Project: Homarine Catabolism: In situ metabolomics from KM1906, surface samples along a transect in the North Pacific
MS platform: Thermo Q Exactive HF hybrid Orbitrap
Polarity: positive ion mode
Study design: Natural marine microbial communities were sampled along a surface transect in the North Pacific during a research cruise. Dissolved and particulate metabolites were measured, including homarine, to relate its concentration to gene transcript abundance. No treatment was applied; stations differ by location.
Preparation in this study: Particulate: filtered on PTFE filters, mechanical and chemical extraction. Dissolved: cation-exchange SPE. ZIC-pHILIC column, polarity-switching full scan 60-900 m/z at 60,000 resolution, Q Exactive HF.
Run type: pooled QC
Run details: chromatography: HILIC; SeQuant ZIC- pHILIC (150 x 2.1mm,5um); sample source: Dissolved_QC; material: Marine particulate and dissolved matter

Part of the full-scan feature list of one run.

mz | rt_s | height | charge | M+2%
211.097 | 189 | 1.9e4 | - | -
239.128 | 189 | 1.9e4 | - | -
79.042 | 189 | 1.8e4 | - | -
114.105 | 190 | 1.9e4 | - | -
158.137 | 191 | 2.4e4 | - | -
437.346 | 193 | 2.7e4 | - | -
258.280 | 193 | 1.9e4 | - | -
233.186 | 194 | 2.4e4 | - | -
117.066 | 194 | 2.4e4 | - | -
167.082 | 194 | 1.8e4 | - | -
215.045 | 195 | 2.2e4 | - | -
121.053 | 195 | 2.1e4 | - | -
330.264 | 196 | 2.7e4 | - | -
211.170 | 196 | 2.5e4 | - | -
106.066 | 196 | 2.5e4 | - | -
144.081 | 196 | 2.5e4 | - | -
97.051 | 196 | 2.1e4 | - | -
326.269 | 196 | 1.9e4 | - | -
96.056 | 197 | 4.8e4 | - | -
125.082 | 197 | 3.1e4 | - | -
113.071 | 197 | 3.0e4 | - | -
359.205 | 197 | 2.6e4 | - | -
61.049 | 197 | 2.3e4 | - | -
227.538 | 197 | 2.2e4 | - | -
228.123 | 197 | 2.2e4 | - | -
115.076 | 197 | 1.8e4 | - | -
148.112 | 198 | 2.1e4 | - | -
117.103 | 198 | 2.0e4 | - | -
158.097 | 198 | 1.9e4 | - | -
384.979 | 198 | 1.9e4 | - | -
202.964 | 198 | 1.8e4 | - | -
101.080 | 198 | 1.8e4 | - | -
208.108 | 199 | 2.8e4 | - | -
164.107 | 199 | 1.9e4 | - | -
416.374 | 199 | 1.8e4 | - | -
136.076 | 200 | 2.8e4 | - | -
112.087 | 200 | 2.8e4 | - | -
128.144 | 200 | 2.0e4 | - | -
186.186 | 201 | 2.1e4 | - | -
189.149 | 201 | 1.8e4 | - | -
